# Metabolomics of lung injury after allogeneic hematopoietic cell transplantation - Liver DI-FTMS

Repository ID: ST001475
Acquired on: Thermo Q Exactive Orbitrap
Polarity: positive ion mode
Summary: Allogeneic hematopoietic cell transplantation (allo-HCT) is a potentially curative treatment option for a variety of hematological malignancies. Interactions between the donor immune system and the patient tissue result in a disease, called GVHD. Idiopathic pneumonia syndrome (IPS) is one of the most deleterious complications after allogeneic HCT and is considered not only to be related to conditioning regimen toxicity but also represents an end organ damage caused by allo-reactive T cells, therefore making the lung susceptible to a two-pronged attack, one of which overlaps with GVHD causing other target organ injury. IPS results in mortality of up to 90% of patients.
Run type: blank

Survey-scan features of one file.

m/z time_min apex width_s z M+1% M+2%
696.526 6.44 5.1e4 237 - - -
585.428 6.44 4.2e4 178 - - -
491.410 6.53 7.3e4 339 - - -
877.367 6.53 5.0e4 92 - - -
1092.306 6.53 4.9e4 32 - - -
531.990 6.53 4.7e4 27 - - -
892.371 6.62 5.1e4 129 - - -
546.508 6.62 4.9e4 172 - - -
488.356 6.62 4.3e4 32 - - -
1389.881 6.62 4.3e4 48 - - -
255.268 6.62 4.0e4 48 - - -
872.392 6.71 1.4e5 81 1 28 -
1166.824 6.71 5.2e4 38 - - -
834.557 6.71 4.9e4 86 - - -
503.410 6.71 4.9e4 43 - - -
412.436 6.71 3.6e4 38 - - -
671.645 6.80 5.5e4 178 - - -
1277.852 6.80 5.1e4 183 - - -
686.439 6.80 4.6e4 59 - - -
173.449 6.89 1.0e5 92 - - -
909.335 6.89 8.4e4 65 - - -
1212.107 6.89 5.5e4 38 - - -
1091.806 6.89 4.3e4 59 - - -
1565.997 6.89 4.1e4 43 - - -
1212.117 6.98 5.7e4 43 - - -
656.458 7.15 5.0e4 307 - - -
227.128 7.15 4.6e4 97 - - -
1240.343 7.15 4.5e4 97 - - -
365.302 7.33 8.0e4 75 - - -
582.458 7.33 5.6e4 221 - - -
885.861 7.33 5.6e4 172 - - -
207.138 7.33 5.2e4 70 - - -
636.496 7.33 4.3e4 97 - - -
206.175 7.42 1.1e5 27 - - -
620.225 7.42 8.6e4 269 - - -
1057.916 7.42 8.4e4 70 - - -
607.549 7.42 8.4e4 301 - - -
388.342 7.42 5.5e4 129 - - -
223.096 7.42 5.1e4 81 - - -
1315.861 7.42 3.7e4 32 - - -
